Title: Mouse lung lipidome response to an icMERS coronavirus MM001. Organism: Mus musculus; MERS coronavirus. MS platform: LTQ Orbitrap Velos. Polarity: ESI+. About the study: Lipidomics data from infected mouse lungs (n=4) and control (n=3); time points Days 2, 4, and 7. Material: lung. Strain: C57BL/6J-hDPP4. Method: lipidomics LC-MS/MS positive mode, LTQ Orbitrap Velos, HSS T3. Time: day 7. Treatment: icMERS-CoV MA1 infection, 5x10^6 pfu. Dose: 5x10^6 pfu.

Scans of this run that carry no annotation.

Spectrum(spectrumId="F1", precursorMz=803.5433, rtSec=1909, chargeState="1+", x=np.array([184.0733, 679.4988, 185.0774, 413.2682, 662.4893, 410.1424, 301.2111, 654.0236, 102.9092, 121.1156, 501.4764, 228.1579, 305.2739]), ab=np.array([100, 14, 13, 10, 9, 5, 5, 5, 5, 4, 4, 4, 4]))

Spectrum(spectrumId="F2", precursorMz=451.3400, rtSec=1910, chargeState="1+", x=np.array([433.5323, 391.3852, 392.4818, 434.4993, 405.4362, 169.1129, 443.1834, 393.4653, 321.2747, 329.3564, 410.3657, 363.4337, 151.1729, 163.1396]), ab=np.array([100, 15, 13, 7, 6, 6, 5, 5, 4, 4, 4, 4, 4, 3]))

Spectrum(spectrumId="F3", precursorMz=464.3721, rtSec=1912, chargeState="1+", x=np.array([124.9999, 184.0732, 292.2996, 113.0347, 109.1011, 123.1174, 95.0860, 171.1384, 310.3084]), ab=np.array([100, 91, 13, 7, 5, 3, 3, 3, 3]))

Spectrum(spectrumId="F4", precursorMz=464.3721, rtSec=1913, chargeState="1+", x=np.array([446.4483, 447.3107, 391.3871, 445.6870, 184.0963, 429.2368, 404.3568, 428.1695, 405.3629, 419.5091, 432.4862, 421.3233, 125.0249, 408.2784, 390.4753]), ab=np.array([100, 35, 26, 14, 9, 7, 6, 6, 6, 6, 5, 4, 4, 3, 3]))

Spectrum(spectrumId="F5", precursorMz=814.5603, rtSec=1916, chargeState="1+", x=np.array([796.6403, 714.5919, 674.5488, 673.5751, 184.0106, 629.6346, 778.6088, 755.5880, 655.5826]), ab=np.array([100, 94, 28, 25, 21, 8, 7, 4, 3]))

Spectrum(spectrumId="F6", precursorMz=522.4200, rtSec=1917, x=np.array([184.0732, 104.1071, 504.3438]), ab=np.array([100, 40, 9]))

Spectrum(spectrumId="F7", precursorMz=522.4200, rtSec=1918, x=np.array([504.4868, 505.3971, 184.0914, 464.3725, 462.4928, 486.5748, 487.4354]), ab=np.array([100, 39, 15, 10, 7, 4, 3]))

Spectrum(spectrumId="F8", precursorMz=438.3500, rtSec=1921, x=np.array([420.3690, 393.3353, 392.3522, 391.4020, 421.3600, 284.3369, 345.0761, 378.4225, 382.2881, 403.3866]), ab=np.array([100, 82, 21, 20, 19, 17, 5, 4, 3, 3]))

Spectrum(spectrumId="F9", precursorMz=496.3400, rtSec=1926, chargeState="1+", x=np.array([478.4240, 184.0459, 104.0945, 479.4449, 477.4846]), ab=np.array([100, 28, 7, 5, 3]))

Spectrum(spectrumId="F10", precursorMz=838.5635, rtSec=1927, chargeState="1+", x=np.array([820.6523, 697.6240, 779.6372, 660.5466, 700.5590, 653.6638, 184.0288, 802.6724, 740.5839, 778.7812, 821.4097, 618.4611, 679.5734, 780.6245]), ab=np.array([100, 31, 23, 22, 20, 18, 16, 10, 9, 6, 5, 5, 4, 3]))

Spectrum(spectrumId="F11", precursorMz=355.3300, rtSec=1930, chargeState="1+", x=np.array([242.2833, 170.1691, 337.4138, 155.1831, 242.9642, 153.1797, 112.1398, 267.2469, 154.1797, 114.1240, 338.3773]), ab=np.array([100, 28, 21, 16, 14, 12, 10, 7, 6, 4, 4]))

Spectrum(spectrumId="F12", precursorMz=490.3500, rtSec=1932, x=np.array([473.4335, 472.5241, 455.4432, 329.2655, 273.1821, 151.1751, 434.4434, 432.3878, 471.5157, 430.3098]), ab=np.array([100, 27, 18, 11, 7, 5, 5, 4, 3, 3]))

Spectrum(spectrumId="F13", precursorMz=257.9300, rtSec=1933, x=np.array([241.1474, 240.2494, 90.0710, 230.1900, 198.2234, 239.2259, 215.1169, 171.1048, 201.2455, 222.2768, 223.2056, 72.0982, 174.0476, 188.8603, 175.1757, 229.2501, 144.0840, 199.2317, 173.1676, 169.0960, 200.1697, 191.1032, 214.2267, 60.0917, 183.0510, 195.1397]), ab=np.array([100, 97, 43, 19, 17, 15, 12, 11, 10, 9, 9, 9, 8, 7, 6, 6, 4, 4, 4, 4, 4, 3, 3, 3, 3, 3]))

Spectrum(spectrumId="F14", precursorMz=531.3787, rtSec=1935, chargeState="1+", x=np.array([475.3507, 513.5156, 495.4732, 514.5129, 419.4127, 390.4578, 473.4700, 292.2745, 471.4489, 485.5610, 474.5265, 486.4228, 496.5587, 414.4510, 472.4622, 447.4642, 247.0452, 503.5042, 433.5009]), ab=np.array([100, 89, 17, 13, 11, 10, 8, 7, 6, 5, 5, 4, 4, 4, 4, 4, 4, 3, 3]))

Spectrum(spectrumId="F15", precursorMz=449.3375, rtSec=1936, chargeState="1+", x=np.array([431.5024, 389.3722, 432.3894, 151.1655, 408.4060, 403.4616, 405.6614, 349.2656, 406.2954, 351.2958, 390.8404, 337.2957]), ab=np.array([100, 17, 9, 6, 4, 4, 4, 4, 4, 4, 3, 3]))

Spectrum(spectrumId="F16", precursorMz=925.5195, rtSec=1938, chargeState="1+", x=np.array([599.5986, 907.5865, 665.6294, 587.3543, 740.7869, 908.5748, 613.3474, 865.6720, 571.2382, 889.8174, 916.6552, 641.2014, 780.1766, 337.3041, 866.6274, 890.6554, 756.7554, 753.7029, 659.5929, 553.4014, 876.3500, 862.9250, 619.7379, 569.4579, 825.8888, 586.4540, 664.6941, 683.7982]), ab=np.array([100, 98, 48, 16, 15, 14, 10, 9, 7, 7, 7, 6, 6, 6, 6, 6, 6, 5, 4, 4, 4, 4, 4, 4, 3, 3, 3, 3]))

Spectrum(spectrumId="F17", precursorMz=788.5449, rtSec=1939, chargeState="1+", x=np.array([184.1070, 770.7324, 603.6874, 647.6862, 729.6171, 769.7903, 185.2123, 752.7354, 771.7423]), ab=np.array([100, 53, 37, 10, 4, 4, 4, 3, 3]))

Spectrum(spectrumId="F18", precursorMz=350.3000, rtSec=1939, x=np.array([320.2924, 350.3035]), ab=np.array([100, 78]))

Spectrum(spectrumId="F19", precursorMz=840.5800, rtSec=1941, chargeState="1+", x=np.array([822.7084, 655.7075, 740.6892, 700.6135, 184.0938, 699.6824, 702.6339, 781.6827, 804.7188, 742.6772, 506.3974, 823.3840, 662.6161]), ab=np.array([100, 23, 12, 11, 10, 8, 7, 7, 6, 5, 4, 4, 3]))

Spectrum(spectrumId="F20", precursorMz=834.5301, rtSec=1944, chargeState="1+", x=np.array([816.6594, 649.5922, 775.5980, 184.0185, 693.5703, 708.6162, 747.6382, 798.6959, 736.5795, 355.0694, 791.5748, 790.5931, 357.1232, 651.7631, 817.8300, 704.6544, 550.3647, 802.6138, 774.6505, 341.3381, 825.4293, 578.2816, 711.6244, 692.5792, 627.7070, 799.6813, 678.6588, 662.6584]), ab=np.array([100, 97, 90, 57, 26, 24, 23, 18, 18, 16, 15, 13, 10, 10, 9, 9, 9, 8, 7, 6, 6, 6, 5, 5, 5, 5, 5, 5]))

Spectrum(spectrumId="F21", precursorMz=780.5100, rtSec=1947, x=np.array([184.0733, 146.9818, 597.4974, 721.4796, 639.4987, 364.2607, 597.4185, 575.5036, 266.2838, 399.2523]), ab=np.array([100, 11, 11, 8, 7, 5, 4, 4, 4, 3]))

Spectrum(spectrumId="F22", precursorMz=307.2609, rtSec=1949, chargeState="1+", x=np.array([289.3022, 251.2375, 163.1282, 205.2514, 121.0605, 279.3132, 149.1162, 290.2223, 167.1467, 263.2310, 221.9293, 265.2511, 207.2362, 169.1998, 233.2722, 179.1420, 271.2126, 297.7769, 191.2242, 181.2229, 252.0047, 225.2743, 209.1645, 147.1314]), ab=np.array([100, 16, 15, 14, 13, 11, 11, 10, 9, 7, 7, 7, 6, 6, 5, 5, 5, 5, 5, 4, 4, 4, 4, 4]))

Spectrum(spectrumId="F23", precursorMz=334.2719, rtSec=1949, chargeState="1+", x=np.array([334.2718, 316.2998, 304.3181, 123.1167, 109.1006, 124.0755, 152.1885, 291.0746, 133.9666, 308.0630, 230.0141]), ab=np.array([100, 19, 4, 2, 1, 1, 1, 1, 1, 1, 1]))

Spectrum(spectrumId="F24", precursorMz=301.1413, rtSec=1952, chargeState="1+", x=np.array([283.2635, 284.2382, 241.2349, 248.2837, 292.1916, 293.0574, 189.1639, 255.2070, 171.0667, 152.8224, 266.1047, 242.2356, 217.0995, 199.1938, 187.1126, 213.2087, 85.0328, 211.1899, 269.3149, 203.2305, 125.0768, 205.1442, 149.0852, 142.9505, 161.1865, 253.2005, 155.8204]), ab=np.array([100, 30, 17, 14, 14, 11, 10, 10, 8, 8, 8, 7, 7, 5, 4, 4, 4, 4, 4, 3, 3, 3, 3, 3, 3, 3, 3]))

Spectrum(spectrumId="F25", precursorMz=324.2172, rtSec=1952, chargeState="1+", x=np.array([282.3146, 306.1682, 282.2788, 256.2615, 109.1016, 111.1175, 95.0854, 121.1000]), ab=np.array([100, 74, 44, 41, 41, 37, 35, 31]))

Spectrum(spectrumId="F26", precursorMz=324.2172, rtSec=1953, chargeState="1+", x=np.array([279.1376, 306.3398, 307.3046, 141.9981, 296.3542, 266.2703, 210.1781, 305.2805, 222.2086, 212.0661, 265.3074, 239.2414, 297.2698]), ab=np.array([100, 47, 20, 5, 4, 4, 4, 4, 4, 3, 3, 3, 3]))

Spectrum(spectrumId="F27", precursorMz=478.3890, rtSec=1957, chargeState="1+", x=np.array([460.4622, 461.4738, 391.3797, 433.4825, 420.4659, 419.4411, 446.4716, 418.5051, 381.4091, 459.5500, 415.4727, 436.6646, 434.4614, 402.4605, 449.3373, 390.4023, 337.4183, 397.3136, 462.5085, 435.4353, 442.4979, 450.4555, 432.3925, 447.5049, 422.4557, 168.0875, 448.3321, 360.3123]), ab=np.array([100, 58, 37, 20, 19, 14, 12, 12, 10, 8, 7, 5, 5, 5, 4, 4, 4, 4, 4, 4, 4, 4, 4, 3, 3, 3, 3, 3]))

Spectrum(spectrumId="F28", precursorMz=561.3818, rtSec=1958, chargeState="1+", x=np.array([543.6088, 501.5025, 502.4779, 516.4871, 503.4783, 542.6332, 525.6184, 544.5328, 515.5656, 477.4852, 405.4863, 435.4635, 419.4856, 463.4708, 505.3979, 473.4885, 517.6500, 499.6714, 526.6546, 265.1914]), ab=np.array([100, 52, 50, 32, 24, 21, 15, 14, 7, 6, 6, 6, 5, 5, 4, 4, 3, 3, 3, 3]))

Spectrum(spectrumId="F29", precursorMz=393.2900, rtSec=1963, x=np.array([375.4228, 281.1867, 335.3563, 149.0209, 150.0070, 280.1872, 151.0877, 113.1079, 376.3160, 357.3867, 114.1292, 351.3928, 262.2275, 263.2828, 333.3271, 168.0607, 349.3103, 109.1501, 337.3538, 261.1707, 169.1514, 279.1768, 166.9491, 155.0983, 123.1487, 352.3435, 137.1811, 207.2316]), ab=np.array([100, 62, 50, 48, 42, 41, 28, 23, 21, 13, 13, 12, 10, 10, 9, 9, 9, 8, 8, 7, 7, 7, 6, 6, 5, 5, 5, 5]))

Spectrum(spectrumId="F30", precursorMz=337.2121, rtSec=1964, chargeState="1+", x=np.array([320.3412, 319.3298, 302.3703, 277.2803, 151.1615, 301.3725, 123.0893, 253.2672, 263.2487, 235.2247, 295.3043, 267.3309, 249.3084, 165.1752, 111.0641, 281.2950, 183.1783, 293.3089, 211.2264, 95.1234, 239.2741, 265.3051, 279.2913, 309.3383, 213.2589, 127.1629, 189.2036, 199.1763]), ab=np.array([100, 88, 28, 16, 10, 10, 9, 7, 7, 7, 7, 7, 6, 6, 6, 5, 5, 5, 5, 5, 5, 5, 4, 4, 4, 4, 3, 3]))
